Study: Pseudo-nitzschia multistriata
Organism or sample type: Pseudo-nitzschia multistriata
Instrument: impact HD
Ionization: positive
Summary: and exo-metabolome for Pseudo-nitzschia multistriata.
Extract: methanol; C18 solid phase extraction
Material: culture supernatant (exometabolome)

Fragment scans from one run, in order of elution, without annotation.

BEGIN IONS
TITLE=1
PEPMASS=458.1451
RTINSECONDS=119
110.031 9
122.034 26
123.040 19
124.050 6
139.062 8
144.013 3
167.062 5
174.074 4
221.118 4
225.056 5
235.083 3
253.091 45
254.094 6
281.089 100
282.091 11
283.079 3
299.105 3
314.071 50
315.079 27
316.077 8
317.076 3
458.145 27
END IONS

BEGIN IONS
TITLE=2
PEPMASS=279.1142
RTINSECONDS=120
81.000 3
82.007 5
106.025 4
110.031 28
117.030 3
122.032 4
123.042 54
124.049 28
136.042 3
137.047 5
138.055 3
139.062 4
144.013 7
147.058 100
148.061 7
148.992 4
203.060 3
216.071 4
221.116 4
223.079 6
253.092 8
277.134 4
END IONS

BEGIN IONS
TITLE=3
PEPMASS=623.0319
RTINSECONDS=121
289.926 6
331.939 7
351.948 7
353.943 4
373.953 4
393.961 18
413.968 10
415.964 10
455.981 15
457.977 6
475.989 19
477.984 34
478.985 4
540.003 86
541.005 10
558.015 29
559.017 4
623.033 100
END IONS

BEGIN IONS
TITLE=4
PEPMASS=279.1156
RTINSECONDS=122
82.007 4
91.011 3
105.029 3
110.032 36
122.035 7
123.042 65
124.049 29
137.047 8
138.052 3
144.013 8
147.058 100
148.062 12
154.014 2
157.070 3
162.059 4
165.044 2
167.063 5
204.089 5
217.080 2
221.114 6
223.082 3
253.091 8
END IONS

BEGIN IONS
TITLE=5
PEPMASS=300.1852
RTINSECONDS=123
81.000 10
89.015 29
93.026 9
110.031 86
119.011 8
122.034 26
123.041 100
124.050 67
133.051 25
137.049 18
139.064 17
144.014 46
147.012 9
159.051 11
161.064 10
163.061 10
204.090 10
221.117 14
253.091 46
254.093 15
281.088 58
298.181 8
END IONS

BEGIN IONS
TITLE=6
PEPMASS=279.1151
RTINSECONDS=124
82.007 6
91.011 3
105.029 2
107.019 4
110.031 28
111.034 2
120.046 2
122.033 7
123.041 57
124.049 27
125.052 3
131.025 2
137.047 10
139.062 3
144.012 4
145.041 3
147.058 100
148.061 9
162.060 3
204.087 7
221.117 5
253.091 5
END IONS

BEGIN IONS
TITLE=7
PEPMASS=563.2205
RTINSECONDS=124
110.032 42
111.033 6
122.037 7
123.042 45
124.050 100
125.053 7
149.046 6
167.060 6
221.117 14
249.115 7
251.072 12
253.091 21
254.098 8
263.076 9
264.085 18
281.088 14
282.098 7
283.104 18
305.128 5
391.135 6
545.210 6
563.221 34
END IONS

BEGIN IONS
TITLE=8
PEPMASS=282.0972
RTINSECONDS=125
89.015 3
110.031 44
111.034 4
122.032 4
123.042 100
124.049 60
125.050 4
133.050 2
137.048 13
139.064 5
144.013 7
147.059 5
148.061 6
167.063 2
204.088 7
221.116 14
222.122 2
223.077 6
237.112 3
249.115 4
253.092 16
254.093 2
END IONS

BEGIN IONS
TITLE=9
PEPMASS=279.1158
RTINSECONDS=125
82.007 3
107.019 3
110.031 23
122.032 2
123.042 49
124.049 26
137.046 3
139.062 3
144.014 9
147.058 100
148.062 9
165.047 3
167.063 4
177.081 2
204.086 5
221.115 5
253.093 4
END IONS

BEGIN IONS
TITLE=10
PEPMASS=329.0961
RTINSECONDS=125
98.943 13
110.031 39
122.034 47
123.041 100
124.048 19
137.046 10
139.063 13
144.014 10
148.054 9
160.058 6
167.063 7
174.075 6
177.085 10
191.101 14
192.107 7
219.098 8
221.116 21
223.073 12
253.090 36
254.095 6
281.088 15
329.096 25
END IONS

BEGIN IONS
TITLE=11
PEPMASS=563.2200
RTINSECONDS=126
110.031 48
122.034 20
123.041 100
124.050 90
137.048 7
138.026 5
139.063 11
167.062 12
221.116 20
249.112 21
251.076 13
252.089 5
253.087 15
254.096 17
263.079 20
264.082 23
265.089 14
281.090 11
282.099 7
283.104 12
560.241 7
563.217 36
END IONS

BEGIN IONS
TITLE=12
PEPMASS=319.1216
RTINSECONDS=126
80.998 4
110.029 7
122.034 12
123.041 14
124.048 5
132.008 5
133.064 3
136.042 3
138.030 3
143.051 4
155.050 5
163.062 4
187.081 5
253.092 6
259.093 5
261.112 22
262.119 4
301.143 5
303.126 35
304.123 4
317.140 7
319.122 100
END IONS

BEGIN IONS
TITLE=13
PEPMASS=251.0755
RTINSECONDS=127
98.984 2
135.031 4
152.008 4
165.017 5
178.014 4
179.022 47
180.027 7
183.030 16
192.031 19
193.036 2
203.024 3
210.045 100
211.048 9
212.042 4
219.047 3
220.054 63
221.057 9
222.051 3
233.064 2
234.048 3
251.076 70
END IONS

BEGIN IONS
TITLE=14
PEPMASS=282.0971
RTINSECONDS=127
82.007 3
89.016 5
110.031 49
111.034 4
122.034 6
123.042 100
124.049 63
125.053 4
133.050 3
137.047 12
139.063 5
144.014 8
147.059 6
148.061 6
204.087 8
221.116 15
223.077 4
237.112 3
253.092 19
254.095 3
END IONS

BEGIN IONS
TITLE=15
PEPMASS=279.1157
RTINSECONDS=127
110.031 16
122.035 3
123.042 34
124.049 18
132.033 2
137.048 4
144.015 4
147.058 100
148.062 9
221.116 3
253.092 4
END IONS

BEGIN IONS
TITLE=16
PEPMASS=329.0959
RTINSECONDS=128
82.007 6
110.031 38
122.034 45
123.041 100
124.046 20
137.047 16
139.063 19
144.012 7
148.053 6
167.061 6
170.044 7
177.084 6
191.101 21
192.107 7
219.100 9
221.117 9
222.125 6
223.077 9
253.091 29
254.097 6
281.088 9
329.095 21
END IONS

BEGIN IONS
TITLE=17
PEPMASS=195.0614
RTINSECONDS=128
79.009 2
83.015 4
91.011 3
95.008 3
105.003 3
107.008 2
109.000 4
110.031 18
120.998 2
123.005 8
138.031 100
139.034 8
150.059 3
150.936 4
151.006 8
195.061 34
END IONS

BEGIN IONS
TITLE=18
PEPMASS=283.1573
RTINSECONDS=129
82.006 5
89.016 9
107.021 3
110.031 54
111.035 4
122.034 6
123.042 100
124.049 55
125.052 3
133.050 3
137.047 13
139.063 4
144.014 12
163.064 2
174.073 2
189.086 3
204.087 6
221.116 8
223.077 3
249.115 3
253.091 12
281.089 5
END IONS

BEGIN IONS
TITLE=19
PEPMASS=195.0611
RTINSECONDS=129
83.015 7
91.009 2
107.979 2
108.999 5
110.031 21
111.016 3
123.005 11
138.031 100
139.034 6
150.937 2
151.007 4
195.061 28
END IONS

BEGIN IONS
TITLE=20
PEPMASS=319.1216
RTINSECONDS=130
80.999 1
102.051 3
110.030 2
120.043 1
122.034 3
123.041 4
132.008 1
147.048 1
161.063 1
162.066 1
163.062 1
213.099 1
217.076 1
221.120 1
227.091 1
241.075 1
261.111 34
262.116 3
303.125 3
317.145 1
317.177 1
319.122 100
END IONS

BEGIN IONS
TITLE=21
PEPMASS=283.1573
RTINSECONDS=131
80.998 2
82.007 6
89.016 3
96.013 2
107.019 4
110.031 58
111.035 4
122.034 7
123.042 100
124.049 59
125.053 5
137.048 9
139.063 5
144.014 13
162.059 4
163.067 2
189.086 2
204.087 8
221.115 8
223.078 3
253.092 11
281.088 3
END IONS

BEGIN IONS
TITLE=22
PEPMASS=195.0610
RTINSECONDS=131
70.910 12
81.023 14
90.904 10
91.011 14
95.007 25
105.030 26
107.009 17
107.046 19
107.980 17
110.031 20
123.005 18
124.009 10
132.050 10
133.064 14
134.059 12
135.045 13
138.031 100
148.079 12
150.937 31
151.007 80
168.949 11
195.060 47
END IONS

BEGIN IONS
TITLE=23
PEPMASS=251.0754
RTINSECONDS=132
91.011 14
120.043 3
125.998 2
152.007 3
156.014 2
158.087 5
178.015 7
179.022 42
180.027 4
181.019 3
183.030 12
192.032 17
203.026 2
210.045 100
211.048 9
212.042 5
219.046 3
220.054 69
221.057 8
222.054 3
234.048 4
251.076 66
END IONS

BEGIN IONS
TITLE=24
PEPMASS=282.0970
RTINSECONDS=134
82.007 3
107.019 2
110.031 44
111.034 3
122.034 6
123.042 100
124.049 54
125.053 3
137.046 11
139.064 4
144.014 6
167.061 3
204.088 7
221.116 12
223.077 4
249.114 2
253.091 19
254.097 2
END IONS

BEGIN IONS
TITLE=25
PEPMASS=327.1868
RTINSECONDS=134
84.035 24
87.000 23
89.015 100
110.030 33
120.043 36
122.033 44
123.041 51
128.017 21
129.065 23
132.030 22
133.052 43
136.040 32
139.041 49
157.071 25
161.063 30
163.077 30
164.040 44
173.069 22
177.094 20
195.113 38
227.090 21
325.142 26
END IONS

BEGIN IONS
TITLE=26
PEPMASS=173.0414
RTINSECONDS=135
91.011 2
95.005 2
104.008 44
105.007 5
128.013 30
129.017 4
130.026 2
138.982 2
145.043 9
146.026 3
155.028 100
156.031 13
173.042 19
END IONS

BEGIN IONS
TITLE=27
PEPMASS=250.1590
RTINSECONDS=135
91.010 100
123.043 6
133.064 6
144.046 7
146.065 7
147.048 6
158.086 36
159.089 7
160.049 7
162.060 9
173.069 8
178.016 6
179.022 39
183.030 9
192.032 9
210.044 58
211.045 7
220.053 40
221.056 10
232.115 7
248.144 20
250.158 21
END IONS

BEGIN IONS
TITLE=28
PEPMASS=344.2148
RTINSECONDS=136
84.036 2
86.053 3
86.999 3
89.015 100
90.018 3
107.030 4
110.031 5
120.042 4
122.034 5
123.041 11
133.050 75
134.054 6
136.041 2
137.047 2
146.027 2
159.084 2
177.083 21
178.087 3
221.114 2
283.155 5
327.188 5
342.172 4
END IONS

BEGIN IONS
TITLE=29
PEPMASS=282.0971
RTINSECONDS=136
82.008 3
107.044 3
110.031 49
111.036 3
122.035 7
123.041 100
124.049 65
125.053 5
137.047 12
139.063 6
144.014 12
162.060 2
204.087 5
221.115 15
222.121 3
223.078 7
249.115 3
253.091 16
254.093 3
280.138 3
280.172 3
280.209 5
END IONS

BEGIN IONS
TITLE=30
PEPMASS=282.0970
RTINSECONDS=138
82.006 3
110.031 49
111.034 3
120.044 3
122.032 8
123.042 100
124.049 53
137.047 12
139.063 4
144.014 7
145.068 3
163.080 3
165.047 3
189.096 3
204.087 6
221.116 15
223.076 5
236.180 4
237.111 3
249.114 3
253.092 17
280.172 11
END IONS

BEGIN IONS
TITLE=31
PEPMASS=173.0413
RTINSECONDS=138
95.006 3
104.008 38
105.006 5
118.027 2
128.013 36
129.014 3
130.029 4
145.043 10
155.028 100
156.031 11
173.041 22
END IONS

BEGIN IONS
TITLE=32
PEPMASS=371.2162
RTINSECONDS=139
86.052 10
89.016 100
107.008 9
110.032 12
113.998 16
120.044 8
122.033 23
123.041 33
124.049 12
128.016 34
133.050 72
135.045 7
138.057 8
156.044 7
157.072 8
160.011 38
174.029 26
177.084 13
193.069 19
242.031 10
253.092 8
279.097 11
END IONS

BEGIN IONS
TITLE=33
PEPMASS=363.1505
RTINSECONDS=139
86.052 29
110.031 47
120.042 58
122.033 83
123.042 100
124.048 51
136.039 29
139.063 20
145.069 19
159.059 22
161.063 26
175.089 20
183.056 26
193.080 25
199.089 20
261.084 46
273.103 22
281.083 20
318.148 27
319.150 20
361.171 33
361.198 27
END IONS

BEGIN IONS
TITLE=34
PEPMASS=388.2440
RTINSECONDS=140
86.051 5
86.999 4
89.016 100
105.029 5
107.031 4
110.030 7
120.042 4
122.034 15
123.042 15
124.048 5
133.050 82
134.053 8
139.062 4
173.100 4
177.083 24
253.090 7
254.093 5
281.089 8
282.090 6
283.089 5
371.215 12
386.223 5
END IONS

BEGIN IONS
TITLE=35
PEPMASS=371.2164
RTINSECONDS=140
86.051 23
89.016 100
105.029 14
107.008 19
110.030 24
113.998 33
120.042 14
122.035 58
123.042 41
124.048 20
128.016 74
133.049 47
136.041 24
146.030 17
160.012 71
161.063 13
173.065 17
174.029 53
193.069 44
279.097 23
354.181 15
369.180 25
END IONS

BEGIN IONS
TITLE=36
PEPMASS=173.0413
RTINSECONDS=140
95.007 3
104.008 33
105.006 6
128.013 34
129.016 5
145.043 9
155.028 100
156.032 13
173.042 22
END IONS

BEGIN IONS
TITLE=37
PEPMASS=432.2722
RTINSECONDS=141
86.052 13
86.999 7
89.015 79
110.031 9
120.042 10
122.033 45
123.041 24
124.048 6
133.050 100
134.053 6
136.040 5
167.063 5
171.085 5
175.087 6
177.084 36
201.098 5
221.112 7
253.090 6
265.094 7
281.092 5
415.246 14
430.221 5
END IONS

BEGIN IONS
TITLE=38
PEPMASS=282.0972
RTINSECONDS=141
86.999 9
110.032 40
121.028 6
122.040 11
123.041 100
124.049 64
125.053 5
135.046 6
137.047 9
147.083 8
148.043 8
157.067 6
159.085 5
163.081 9
178.059 6
204.086 7
205.095 5
221.116 13
223.079 5
253.092 12
264.177 5
280.136 5
END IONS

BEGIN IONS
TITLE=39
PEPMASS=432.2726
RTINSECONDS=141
86.053 3
87.000 4
89.016 93
90.020 5
107.030 4
110.032 6
120.043 5
122.034 36
123.041 14
124.050 6
133.050 100
134.054 6
167.064 4
175.085 3
177.083 32
178.087 3
221.116 5
265.092 4
281.089 3
415.246 10
430.218 3
430.243 3
END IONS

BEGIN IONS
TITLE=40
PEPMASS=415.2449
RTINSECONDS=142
70.016 9
86.052 16
86.999 11
89.015 100
110.032 21
122.034 55
123.041 33
124.050 23
133.050 61
139.064 11
167.061 13
177.084 13
178.057 9
202.080 14
216.100 8
223.084 8
253.091 22
281.089 44
314.071 9
413.178 11
413.205 15
415.245 10
END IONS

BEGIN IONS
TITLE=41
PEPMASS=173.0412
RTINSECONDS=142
95.006 3
104.009 45
105.005 6
128.013 36
129.016 3
145.042 9
146.026 2
155.028 100
156.032 12
173.041 20
END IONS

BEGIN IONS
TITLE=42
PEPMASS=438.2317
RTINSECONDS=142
80.998 4
86.052 6
109.061 4
110.031 9
120.043 15
122.034 80
123.041 17
124.047 5
129.066 5
132.028 7
136.041 5
139.064 7
150.043 5
167.062 6
173.042 4
201.095 4
253.093 5
281.090 7
435.207 19
436.208 10
436.258 5
438.232 100
END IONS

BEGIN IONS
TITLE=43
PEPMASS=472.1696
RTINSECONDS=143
89.016 26
104.029 8
107.008 7
110.032 5
113.998 11
120.043 6
122.040 14
123.041 7
124.999 6
133.050 31
157.053 5
160.012 39
164.039 14
177.082 10
183.012 6
191.054 5
229.042 12
257.040 6
295.112 100
296.117 19
351.090 5
453.339 7
END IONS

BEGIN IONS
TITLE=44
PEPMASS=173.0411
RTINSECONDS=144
95.006 2
104.008 37
105.006 4
128.012 38
129.015 4
145.042 9
155.028 100
156.031 12
173.041 22
END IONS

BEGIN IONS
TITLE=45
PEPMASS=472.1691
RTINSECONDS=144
86.052 6
104.030 8
107.008 8
113.998 7
122.042 18
123.042 5
124.998 5
133.050 8
137.000 4
150.045 5
160.011 40
164.039 10
183.012 5
191.055 7
211.028 4
213.043 4
229.043 14
257.038 6
295.112 100
296.115 16
351.089 5
453.337 11
END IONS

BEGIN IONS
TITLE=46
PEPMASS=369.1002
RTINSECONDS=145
86.982 11
95.007 8
99.997 9
107.009 15
113.998 41
120.044 9
122.033 26
123.041 18
128.016 95
129.018 10
135.043 10
136.041 11
137.001 10
147.046 9
151.047 9
160.011 100
174.029 52
183.088 11
189.098 9
193.069 32
279.097 25
325.107 11
END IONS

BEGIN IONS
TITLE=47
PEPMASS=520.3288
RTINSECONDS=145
86.999 8
89.016 85
90.019 8
110.032 18
120.043 10
122.034 41
123.041 41
124.049 42
133.050 100
134.054 13
136.037 7
139.041 9
157.054 12
177.083 33
178.085 7
221.114 13
245.119 8
249.112 8
253.092 12
281.089 17
325.098 8
503.303 13
END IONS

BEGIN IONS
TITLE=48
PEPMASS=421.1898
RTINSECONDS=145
122.034 18
123.041 10
124.049 4
204.088 4
221.116 33
222.118 4
249.114 100
250.117 14
421.192 3
END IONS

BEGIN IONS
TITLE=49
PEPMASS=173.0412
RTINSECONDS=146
76.991 2
95.006 3
104.008 38
105.008 5
128.013 35
129.016 4
130.028 2
145.042 7
146.026 2
155.028 100
156.032 11
173.041 24
END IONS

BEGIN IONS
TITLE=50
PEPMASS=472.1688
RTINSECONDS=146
86.053 7
104.030 9
107.008 5
113.998 10
122.043 13
123.042 8
150.045 43
151.048 7
160.011 40
164.040 14
183.012 6
191.054 7
193.011 5
215.114 6
229.042 11
243.114 5
257.040 6
295.113 100
296.115 15
351.088 7
453.336 16
454.339 5
END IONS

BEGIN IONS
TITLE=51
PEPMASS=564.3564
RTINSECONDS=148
86.051 35
89.014 32
110.031 42
120.043 31
121.065 27
122.034 100
123.042 40
124.049 41
133.053 31
139.044 29
160.012 46
167.058 27
169.070 27
173.042 62
237.102 30
243.069 32
281.091 29
322.236 37
435.327 28
548.417 90
562.282 29
564.355 29
END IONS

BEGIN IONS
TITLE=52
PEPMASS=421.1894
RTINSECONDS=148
107.045 19
119.047 16
120.043 22
122.033 85
123.041 42
124.050 17
131.049 21
157.068 18
167.060 17
169.071 19
173.041 48
175.081 18
199.082 18
215.141 17
221.118 50
249.115 100
347.192 19
404.197 19
405.175 21
418.248 45
419.216 84
421.187 28
END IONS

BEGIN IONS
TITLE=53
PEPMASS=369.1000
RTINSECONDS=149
86.982 11
99.997 13
107.010 17
113.998 39
122.034 10
123.042 15
128.016 86
129.018 9
133.064 8
145.067 9
146.031 8
151.050 7
159.086 7
160.011 100
161.016 10
173.042 9
174.029 47
175.033 8
193.070 46
229.042 7
279.099 19
325.106 11
END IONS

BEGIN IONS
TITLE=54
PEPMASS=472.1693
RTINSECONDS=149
104.030 7
107.008 3
113.998 9
122.043 15
124.997 4
137.000 4
160.011 45
164.040 10
183.012 5
191.055 5
192.040 3
211.028 6
213.045 3
229.041 12
257.039 6
277.101 3
279.099 3
295.112 100
296.116 18
333.077 3
351.089 6
470.235 3
END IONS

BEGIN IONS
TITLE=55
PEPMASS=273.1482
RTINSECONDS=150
84.983 5
97.021 3
102.013 5
105.030 3
111.040 2
116.031 13
117.033 2
119.047 3
123.043 4
133.064 2
135.044 4
145.066 2
155.029 2
162.045 3
185.061 2
200.081 2
213.058 2
214.157 10
215.159 2
229.099 3
271.132 3
273.148 100
END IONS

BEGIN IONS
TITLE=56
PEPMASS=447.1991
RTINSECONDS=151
80.999 5
122.034 100
123.041 45
124.047 4
137.047 7
139.063 33
167.062 12
177.084 4
179.078 4
191.103 9
197.036 7
206.101 3
207.023 11
207.067 3
219.101 10
221.117 5
225.034 9
250.121 4
281.101 10
417.189 3
445.185 3
447.199 91
END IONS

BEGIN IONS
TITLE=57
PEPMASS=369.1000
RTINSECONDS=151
86.982 10
99.997 8
107.009 15
113.998 28
122.042 6
123.043 6
124.998 6
128.016 83
129.021 6
136.040 7
137.000 6
146.030 8
151.053 6
160.011 100
161.014 8
174.029 47
175.033 6
193.070 41
194.075 6
229.042 6
279.098 18
325.109 8
END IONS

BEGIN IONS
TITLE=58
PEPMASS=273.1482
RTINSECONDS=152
83.999 15
84.983 20
95.044 10
102.014 30
105.028 7
107.046 7
116.032 62
117.031 7
119.048 6
121.063 5
123.043 8
131.049 9
133.066 8
135.045 7
143.051 6
155.052 7
157.069 5
159.080 5
162.044 7
214.154 40
215.159 6
273.148 100
END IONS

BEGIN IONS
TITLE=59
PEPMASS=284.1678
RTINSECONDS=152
69.021 6
79.008 12
81.024 100
82.028 8
83.999 45
91.010 7
93.028 8
95.043 60
96.046 6
102.014 20
107.045 7
109.060 6
119.047 9
121.063 10
123.042 16
130.013 30
136.027 7
137.097 16
141.057 32
145.067 7
148.027 20
159.086 9
END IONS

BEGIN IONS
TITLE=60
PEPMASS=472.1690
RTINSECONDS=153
86.015 3
104.030 7
107.009 4
113.998 8
122.043 12
124.998 4
136.999 3
160.011 35
161.014 3
164.040 12
174.029 2
183.012 6
191.055 5
192.038 3
211.029 4
213.044 3
229.041 10
257.039 6
295.112 100
296.116 18
333.077 3
351.089 5
END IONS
